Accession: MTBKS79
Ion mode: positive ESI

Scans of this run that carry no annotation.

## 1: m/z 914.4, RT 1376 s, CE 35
358.9 : 44
603.6 : 23
605.2 : 30
688.4 : 30
698.0 : 38
703.3 : 34
727.3 : 29
854.5 : 54
871.0 : 100
896.5 : 73

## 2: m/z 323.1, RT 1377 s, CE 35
306.1 : 100

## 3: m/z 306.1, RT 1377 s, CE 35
130.1 : 100

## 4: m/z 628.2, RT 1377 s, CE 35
383.2 : 12
397.2 : 10
413.4 : 12
414.3 : 18
415.4 : 30
416.2 : 11
595.3 : 8
603.5 : 11
609.3 : 100
610.4 : 35

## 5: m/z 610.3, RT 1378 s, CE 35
195.1 : 14
365.2 : 11
368.1 : 10
397.3 : 100
398.3 : 26
436.1 : 14
448.2 : 98
449.2 : 26
577.3 : 21
578.4 : 11

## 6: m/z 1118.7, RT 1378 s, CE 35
760.0 : 24
879.4 : 37
893.3 : 56
932.2 : 14
956.5 : 100
992.4 : 27
1044.4 : 27
1049.4 : 92
1052.1 : 24
1082.4 : 18

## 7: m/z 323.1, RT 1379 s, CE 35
306.0 : 100

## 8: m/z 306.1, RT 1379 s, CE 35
130.1 : 100

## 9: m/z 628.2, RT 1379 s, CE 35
381.7 : 14
397.2 : 12
413.7 : 15
415.2 : 100
448.3 : 13
466.6 : 24
479.3 : 13
595.3 : 27
609.4 : 100
610.3 : 68

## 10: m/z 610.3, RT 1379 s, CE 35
195.1 : 15
365.2 : 11
368.1 : 11
397.2 : 100
398.2 : 28
436.2 : 13
448.2 : 95
449.3 : 25
577.3 : 23
578.3 : 10

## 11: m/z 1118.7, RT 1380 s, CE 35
614.2 : 18
892.3 : 60
895.1 : 100
920.1 : 35
1087.2 : 100
1100.6 : 24

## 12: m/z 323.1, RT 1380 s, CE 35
306.0 : 100

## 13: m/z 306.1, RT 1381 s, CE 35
130.1 : 100

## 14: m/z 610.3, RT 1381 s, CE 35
195.2 : 14
365.3 : 13
368.3 : 10
397.3 : 98
398.3 : 28
436.1 : 14
448.2 : 100
449.2 : 27
577.3 : 23
578.4 : 10

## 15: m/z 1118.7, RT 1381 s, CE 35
649.7 : 15
767.3 : 15
892.4 : 37
894.2 : 92
895.1 : 8
937.3 : 31
954.6 : 14
961.9 : 39
1086.7 : 100

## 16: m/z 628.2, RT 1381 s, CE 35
397.1 : 10
413.3 : 24
414.3 : 48
415.3 : 46
416.2 : 10
450.1 : 16
568.1 : 11
607.4 : 9
609.2 : 100
610.2 : 27

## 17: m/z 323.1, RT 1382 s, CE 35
306.0 : 100

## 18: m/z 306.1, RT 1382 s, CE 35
130.1 : 100

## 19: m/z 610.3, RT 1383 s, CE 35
195.2 : 14
365.2 : 11
368.1 : 11
397.2 : 98
398.2 : 29
436.2 : 12
448.2 : 100
449.2 : 27
577.3 : 24
578.4 : 9

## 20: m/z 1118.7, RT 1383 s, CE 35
585.2 : 26
750.2 : 59
784.4 : 100
894.3 : 40
937.4 : 73
956.5 : 97
987.5 : 27
1060.4 : 22
1071.5 : 26

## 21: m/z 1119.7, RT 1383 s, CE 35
566.5 : 37
653.4 : 100
668.7 : 65
778.4 : 72
939.2 : 31
962.6 : 17

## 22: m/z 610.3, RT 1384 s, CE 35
195.1 : 16
365.2 : 11
368.2 : 10
397.3 : 100
398.3 : 25
436.1 : 16
448.2 : 95
449.3 : 26
577.3 : 23
578.3 : 9

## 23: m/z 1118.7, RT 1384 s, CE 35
381.4 : 14
894.0 : 55
903.0 : 18
1010.6 : 8
1032.2 : 70
1058.6 : 18
1086.4 : 46
1090.6 : 7
1095.7 : 44
1100.7 : 100

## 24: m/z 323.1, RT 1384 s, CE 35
277.0 : 4
282.0 : 3
295.2 : 2
305.9 : 100
307.1 : 3

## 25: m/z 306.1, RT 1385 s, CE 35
130.1 : 100

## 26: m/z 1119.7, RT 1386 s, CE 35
617.0 : 32
742.2 : 34
777.1 : 22
845.9 : 23
863.3 : 41
939.5 : 40
956.5 : 77
983.0 : 44
1087.1 : 20
1101.2 : 100

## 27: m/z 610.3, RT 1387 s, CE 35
195.1 : 14
365.3 : 11
368.1 : 13
397.2 : 100
398.2 : 28
436.2 : 15
448.2 : 96
449.2 : 29
577.3 : 23
578.4 : 11

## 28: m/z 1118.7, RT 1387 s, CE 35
632.4 : 59
648.6 : 61
667.1 : 74
681.4 : 80
744.4 : 20
768.4 : 56
1008.5 : 60
1024.1 : 100
1082.0 : 64

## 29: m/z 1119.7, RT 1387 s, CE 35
893.1 : 10
954.0 : 28
957.3 : 16
958.6 : 27
997.8 : 100
1102.6 : 23

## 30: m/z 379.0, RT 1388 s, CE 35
310.0 : 30
311.0 : 100

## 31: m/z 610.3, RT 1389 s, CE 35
195.1 : 16
365.2 : 12
368.2 : 11
397.2 : 93
398.2 : 27
436.2 : 12
448.2 : 100
449.2 : 24
577.3 : 23
578.4 : 10

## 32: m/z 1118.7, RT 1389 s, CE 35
654.4 : 37
777.5 : 50
828.3 : 100
893.4 : 33
902.7 : 33
1006.3 : 64
1046.7 : 29
1100.4 : 86

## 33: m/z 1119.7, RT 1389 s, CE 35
747.7 : 12
777.2 : 27
891.1 : 12
911.3 : 100
935.5 : 17
939.3 : 19
957.1 : 12
1029.7 : 25
1055.4 : 20
1065.1 : 15

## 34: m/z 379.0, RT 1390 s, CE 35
310.1 : 47
311.0 : 100

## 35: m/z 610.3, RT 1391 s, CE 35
195.1 : 16
365.2 : 12
368.1 : 11
397.2 : 100
398.2 : 32
436.1 : 15
448.2 : 97
449.2 : 30
577.3 : 22
578.3 : 12

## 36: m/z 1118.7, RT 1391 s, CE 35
501.4 : 14
577.3 : 43
667.3 : 36
679.6 : 15
819.5 : 21
1024.1 : 100
1061.4 : 57
1094.5 : 16
1100.3 : 12

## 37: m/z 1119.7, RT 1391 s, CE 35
710.4 : 10
732.6 : 12
758.2 : 19
812.1 : 100
917.3 : 17
932.5 : 35
972.3 : 59
986.5 : 36
1074.1 : 16
1090.0 : 23

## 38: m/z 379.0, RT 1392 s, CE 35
310.0 : 42
311.0 : 100

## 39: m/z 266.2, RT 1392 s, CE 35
138.2 : 3
166.1 : 10
167.1 : 3
174.1 : 4
202.0 : 52
238.0 : 100
248.4 : 8
249.1 : 49
250.4 : 8
251.1 : 21

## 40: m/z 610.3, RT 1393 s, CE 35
195.2 : 14
365.3 : 12
368.2 : 12
397.3 : 97
398.3 : 24
436.1 : 15
448.2 : 100
449.3 : 26
577.2 : 22
578.2 : 9

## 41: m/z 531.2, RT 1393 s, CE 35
175.2 : 17
207.1 : 100
291.2 : 3
351.1 : 28
369.0 : 96

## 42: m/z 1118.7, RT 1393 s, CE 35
391.3 : 21
845.2 : 41
879.6 : 48
953.4 : 15
1015.4 : 100

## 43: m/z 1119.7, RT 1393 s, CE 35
641.4 : 86
948.9 : 100
988.1 : 21
1076.6 : 31
1092.6 : 31
1101.6 : 16

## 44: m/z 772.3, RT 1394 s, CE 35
245.3 : 3
350.6 : 7
369.0 : 46
411.8 : 5
494.6 : 6
520.5 : 3
530.9 : 100
610.7 : 11
692.2 : 15
753.5 : 11

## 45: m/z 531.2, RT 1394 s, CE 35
175.1 : 19
207.1 : 100
225.1 : 2
291.2 : 3
351.0 : 33
369.0 : 100

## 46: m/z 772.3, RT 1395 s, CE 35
308.3 : 3
351.0 : 11
369.0 : 46
530.9 : 100
608.5 : 2
632.8 : 5
691.9 : 8
694.1 : 3
736.6 : 4
754.3 : 4

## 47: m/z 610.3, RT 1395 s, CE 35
195.1 : 17
365.3 : 10
368.2 : 14
397.2 : 93
398.2 : 35
436.1 : 14
448.2 : 100
449.2 : 32
577.3 : 21
578.3 : 11

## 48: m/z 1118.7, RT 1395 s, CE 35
461.7 : 33
666.3 : 100
955.9 : 20
1057.3 : 10
1100.1 : 8

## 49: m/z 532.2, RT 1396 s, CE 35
175.1 : 9
176.1 : 6
207.1 : 90
208.2 : 56
292.2 : 3
333.8 : 2
351.2 : 19
352.2 : 33
369.1 : 48
370.1 : 100

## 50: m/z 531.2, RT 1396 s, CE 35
175.1 : 15
207.1 : 100
291.2 : 2
351.0 : 35
369.0 : 90

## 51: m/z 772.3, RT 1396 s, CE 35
351.2 : 12
369.0 : 37
530.4 : 22
531.1 : 100
736.5 : 5
741.6 : 2
753.9 : 4
754.8 : 4
757.4 : 4

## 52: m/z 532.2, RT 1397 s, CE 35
175.1 : 8
176.1 : 3
207.1 : 82
208.1 : 52
292.2 : 2
351.0 : 14
352.1 : 33
369.1 : 40
370.0 : 100

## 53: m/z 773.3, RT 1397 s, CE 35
235.1 : 21
369.2 : 16
370.1 : 15
530.9 : 67
532.2 : 36
691.6 : 17
692.4 : 27
700.3 : 30
713.0 : 48
754.6 : 100

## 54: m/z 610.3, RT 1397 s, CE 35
195.1 : 15
365.2 : 12
368.2 : 11
397.3 : 100
398.3 : 25
436.1 : 16
448.2 : 97
449.3 : 22
577.3 : 23
578.3 : 9

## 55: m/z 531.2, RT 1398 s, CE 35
175.2 : 15
207.1 : 95
225.1 : 2
291.0 : 3
351.0 : 33
369.0 : 100

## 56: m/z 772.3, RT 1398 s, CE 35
351.1 : 11
369.2 : 37
530.3 : 4
531.0 : 100
712.9 : 2
748.0 : 2

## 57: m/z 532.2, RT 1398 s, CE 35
175.1 : 7
176.0 : 4
207.1 : 72
208.1 : 53
292.1 : 2
351.2 : 16
352.2 : 33
369.0 : 40
370.0 : 100

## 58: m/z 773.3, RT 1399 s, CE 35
219.1 : 28
531.4 : 73
532.2 : 45
575.5 : 12
660.8 : 27
670.5 : 17
693.4 : 30
709.4 : 22
729.7 : 100
755.4 : 12

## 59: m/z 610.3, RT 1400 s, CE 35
195.1 : 15
365.2 : 14
368.2 : 10
397.2 : 99
398.2 : 32
436.1 : 14
448.2 : 100
449.3 : 34
577.3 : 20
578.3 : 11

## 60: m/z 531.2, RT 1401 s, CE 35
175.1 : 16
207.2 : 96
291.2 : 2
351.0 : 34
369.1 : 100

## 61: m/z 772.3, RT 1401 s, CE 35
291.1 : 5
321.4 : 3
351.1 : 4
369.0 : 18
413.2 : 3
530.9 : 100
531.5 : 6
737.1 : 5
753.6 : 3
754.3 : 4

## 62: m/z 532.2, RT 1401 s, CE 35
175.2 : 11
176.2 : 4
207.1 : 95
208.2 : 64
292.2 : 3
351.0 : 14
352.1 : 41
368.5 : 3
369.3 : 60
370.2 : 100

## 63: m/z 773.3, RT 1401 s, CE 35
369.5 : 22
417.2 : 25
457.2 : 28
531.3 : 53
532.1 : 100
534.3 : 32
593.1 : 24
663.5 : 20
736.6 : 29
755.1 : 83

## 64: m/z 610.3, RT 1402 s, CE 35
195.1 : 15
365.3 : 12
368.2 : 12
397.2 : 96
398.3 : 25
436.2 : 13
448.2 : 100
449.2 : 25
577.3 : 23
578.3 : 9

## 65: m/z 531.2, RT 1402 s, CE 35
175.1 : 15
207.1 : 96
225.2 : 2
291.1 : 2
351.1 : 33
369.0 : 100

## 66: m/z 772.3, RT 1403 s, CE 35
350.8 : 10
369.0 : 12
488.5 : 6
530.9 : 100
585.2 : 10
630.5 : 9
661.0 : 6
690.4 : 8
741.9 : 13
753.4 : 10

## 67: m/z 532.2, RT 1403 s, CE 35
175.2 : 8
176.1 : 6
207.1 : 84
208.1 : 60
292.2 : 2
351.1 : 16
352.0 : 38
369.2 : 48
370.1 : 100

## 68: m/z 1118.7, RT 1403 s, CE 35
667.7 : 100
699.5 : 65
892.3 : 47
971.7 : 26
1100.5 : 54

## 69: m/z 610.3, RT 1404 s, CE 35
195.1 : 15
365.3 : 12
368.2 : 12
397.2 : 98
398.3 : 25
436.1 : 13
448.2 : 100
449.2 : 23
577.3 : 24
578.3 : 9

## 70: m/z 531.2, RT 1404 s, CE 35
175.1 : 12
207.1 : 100
225.1 : 2
291.2 : 2
351.0 : 32
369.0 : 93

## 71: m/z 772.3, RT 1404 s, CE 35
290.6 : 12
527.2 : 18
530.8 : 100
643.4 : 45
665.1 : 12
674.3 : 27
698.8 : 24
700.0 : 12
753.4 : 32
762.4 : 22

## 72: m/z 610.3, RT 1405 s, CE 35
195.1 : 14
365.2 : 12
368.1 : 9
397.3 : 100
398.3 : 31
436.1 : 16
448.2 : 100
449.2 : 29
577.3 : 20
578.3 : 9

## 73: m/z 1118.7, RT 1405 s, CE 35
520.6 : 6
526.6 : 36
652.4 : 54
792.2 : 71
842.6 : 28
894.2 : 36
1005.7 : 54
1055.9 : 100
1100.4 : 15

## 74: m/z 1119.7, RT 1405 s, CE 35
355.5 : 45
647.4 : 28
739.3 : 21
785.6 : 68
906.5 : 27
990.6 : 70
1021.6 : 72
1087.4 : 100
1092.5 : 22

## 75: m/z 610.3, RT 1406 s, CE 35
195.1 : 15
365.3 : 10
368.2 : 11
397.2 : 100
398.3 : 28
436.2 : 13
448.2 : 100
449.3 : 25
577.3 : 21
578.4 : 9

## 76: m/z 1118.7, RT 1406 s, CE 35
329.1 : 24
393.9 : 64
513.3 : 46
590.0 : 25
611.4 : 57
794.7 : 58
835.3 : 54
984.6 : 98
1021.3 : 63
1086.7 : 100

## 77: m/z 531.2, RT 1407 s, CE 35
175.2 : 14
207.1 : 100
225.2 : 2
291.1 : 2
351.1 : 32
369.0 : 98
513.0 : 2

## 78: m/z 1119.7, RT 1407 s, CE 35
563.1 : 12
804.9 : 25
958.3 : 23
973.8 : 62
997.4 : 36
1056.4 : 18
1061.7 : 60
1075.9 : 28
1091.8 : 100

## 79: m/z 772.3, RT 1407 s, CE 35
368.9 : 62
407.4 : 15
531.1 : 100
590.4 : 15
632.7 : 21
661.1 : 38
726.5 : 13
727.5 : 25
746.6 : 16
754.2 : 40

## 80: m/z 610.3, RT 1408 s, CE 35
195.1 : 17
365.2 : 10
368.2 : 11
397.3 : 100
398.3 : 23
436.1 : 13
448.2 : 91
449.3 : 22
577.3 : 23
578.3 : 9

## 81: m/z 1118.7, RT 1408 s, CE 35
725.2 : 13
750.2 : 59
793.0 : 37
956.3 : 21
1026.3 : 14
1027.4 : 13
1055.6 : 100
1086.6 : 27

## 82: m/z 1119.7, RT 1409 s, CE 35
541.0 : 25
601.0 : 23
869.9 : 60
926.5 : 16
954.4 : 63
1023.4 : 28
1064.7 : 100
1081.9 : 54
1099.3 : 28
1102.9 : 23

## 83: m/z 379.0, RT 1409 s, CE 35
310.0 : 34
310.9 : 100

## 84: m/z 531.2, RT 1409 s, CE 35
175.2 : 9
207.0 : 99
351.1 : 25
369.0 : 100

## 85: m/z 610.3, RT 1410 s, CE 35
195.1 : 16
365.2 : 11
368.2 : 11
397.2 : 98
398.2 : 26
436.2 : 16
448.3 : 100
449.2 : 26
577.3 : 23
578.4 : 9

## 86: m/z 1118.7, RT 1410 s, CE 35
668.6 : 95
680.2 : 91
793.8 : 52
850.5 : 100
908.7 : 94
1041.6 : 100

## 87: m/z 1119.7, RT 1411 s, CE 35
568.4 : 20
603.1 : 35
795.7 : 25
869.4 : 15
957.3 : 87
1004.8 : 31
1035.0 : 39
1088.5 : 15
1101.4 : 24
1102.1 : 100

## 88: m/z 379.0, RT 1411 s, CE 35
309.9 : 29
311.0 : 100

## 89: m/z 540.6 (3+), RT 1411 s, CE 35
195.3 : 100
221.1 : 42
387.3 : 44
411.3 : 34
430.3 : 53
438.4 : 94
467.1 : 45
523.4 : 56
524.6 : 69
736.4 : 85

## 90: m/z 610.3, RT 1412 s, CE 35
195.1 : 16
236.2 : 9
365.2 : 11
368.2 : 11
397.3 : 98
398.4 : 24
436.2 : 13
448.3 : 100
449.2 : 23
577.3 : 22

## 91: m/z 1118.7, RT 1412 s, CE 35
780.4 : 28
794.2 : 15
955.8 : 78
956.6 : 71
1024.2 : 100

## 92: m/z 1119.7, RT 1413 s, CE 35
694.3 : 5
776.3 : 19
795.3 : 11
849.6 : 20
957.4 : 100
967.7 : 14
1087.6 : 34
1092.2 : 18
1101.0 : 11

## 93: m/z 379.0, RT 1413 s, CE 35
310.1 : 46
311.0 : 100

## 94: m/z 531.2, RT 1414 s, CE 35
175.1 : 10
207.1 : 71
351.0 : 36
369.1 : 100

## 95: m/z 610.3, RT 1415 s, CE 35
195.1 : 15
365.2 : 13
368.2 : 11
397.2 : 100
398.3 : 26
436.2 : 16
448.2 : 100
449.3 : 25
577.3 : 25
578.2 : 10

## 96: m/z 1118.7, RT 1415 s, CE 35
429.1 : 56
876.3 : 54
903.0 : 86
1026.9 : 100

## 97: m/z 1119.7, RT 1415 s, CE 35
476.0 : 29
735.3 : 92
956.3 : 55
957.5 : 100
962.6 : 29
1086.8 : 64
1094.5 : 27

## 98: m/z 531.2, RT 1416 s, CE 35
175.1 : 11
207.1 : 85
291.2 : 6
351.0 : 27
369.1 : 100

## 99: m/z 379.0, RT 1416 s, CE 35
310.1 : 40
311.0 : 100

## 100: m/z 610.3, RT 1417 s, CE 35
195.1 : 12
365.3 : 12
368.2 : 13
397.2 : 100
398.2 : 32
436.0 : 16
448.2 : 99
449.3 : 30
577.3 : 24
578.3 : 10

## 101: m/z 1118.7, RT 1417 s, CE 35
502.5 : 60
647.1 : 100
687.1 : 59
1075.2 : 17

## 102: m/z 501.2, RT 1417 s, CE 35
145.1 : 6
177.2 : 100
261.1 : 2
321.1 : 27
339.1 : 93

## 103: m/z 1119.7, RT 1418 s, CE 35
902.0 : 100
907.1 : 28
957.9 : 20
973.3 : 16
1101.5 : 28

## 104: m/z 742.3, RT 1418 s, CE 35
338.7 : 27
501.0 : 100
579.4 : 72
607.3 : 45
646.3 : 32
655.7 : 29
687.0 : 31
692.7 : 75
693.3 : 51
727.6 : 68

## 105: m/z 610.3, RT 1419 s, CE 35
195.1 : 17
365.2 : 11
368.1 : 12
397.2 : 100
398.3 : 35
436.2 : 14
448.2 : 99
449.3 : 35
577.3 : 23
578.4 : 12

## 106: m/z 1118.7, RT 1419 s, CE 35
570.7 : 61
955.0 : 24
956.4 : 14
1074.7 : 21
1078.6 : 100

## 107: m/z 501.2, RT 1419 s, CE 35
145.1 : 5
177.2 : 98
260.9 : 3
320.6 : 3
321.2 : 25
339.0 : 100

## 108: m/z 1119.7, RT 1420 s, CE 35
469.6 : 8
820.5 : 24
909.4 : 11
946.6 : 38
1047.5 : 100
1092.2 : 12

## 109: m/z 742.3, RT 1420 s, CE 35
339.0 : 74
501.0 : 56
603.0 : 41
607.3 : 50
652.3 : 84
655.8 : 59
684.2 : 44
693.3 : 100
708.2 : 76
724.5 : 51

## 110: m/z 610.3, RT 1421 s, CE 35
195.1 : 15
365.2 : 11
368.2 : 12
397.2 : 100
398.2 : 33
436.1 : 17
448.2 : 100
449.2 : 33
577.3 : 24
578.3 : 11

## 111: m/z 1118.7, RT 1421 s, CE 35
956.9 : 100
1043.6 : 33

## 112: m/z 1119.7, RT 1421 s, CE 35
323.1 : 31
586.2 : 26
886.0 : 42
923.4 : 28
927.2 : 30
957.1 : 87
963.0 : 100
1087.6 : 35

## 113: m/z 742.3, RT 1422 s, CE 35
568.3 : 57
606.2 : 81
608.3 : 46
621.5 : 44
625.2 : 61
644.4 : 45
655.8 : 81
683.1 : 60
693.4 : 100
724.1 : 72

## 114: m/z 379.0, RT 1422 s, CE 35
310.0 : 30
310.9 : 100

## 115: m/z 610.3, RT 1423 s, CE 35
195.2 : 14
365.3 : 11
368.2 : 11
397.3 : 100
398.3 : 26
436.1 : 13
448.2 : 99
449.2 : 25
577.3 : 19
578.3 : 9

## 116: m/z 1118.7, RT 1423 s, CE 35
724.5 : 21
915.4 : 11
960.2 : 8
1001.9 : 26
1086.6 : 100
1100.5 : 10

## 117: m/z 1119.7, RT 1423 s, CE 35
486.3 : 40
810.8 : 100
828.8 : 63
968.6 : 87
1000.8 : 59
1026.1 : 30
1087.0 : 86

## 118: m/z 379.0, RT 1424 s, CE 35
310.1 : 39
311.0 : 100
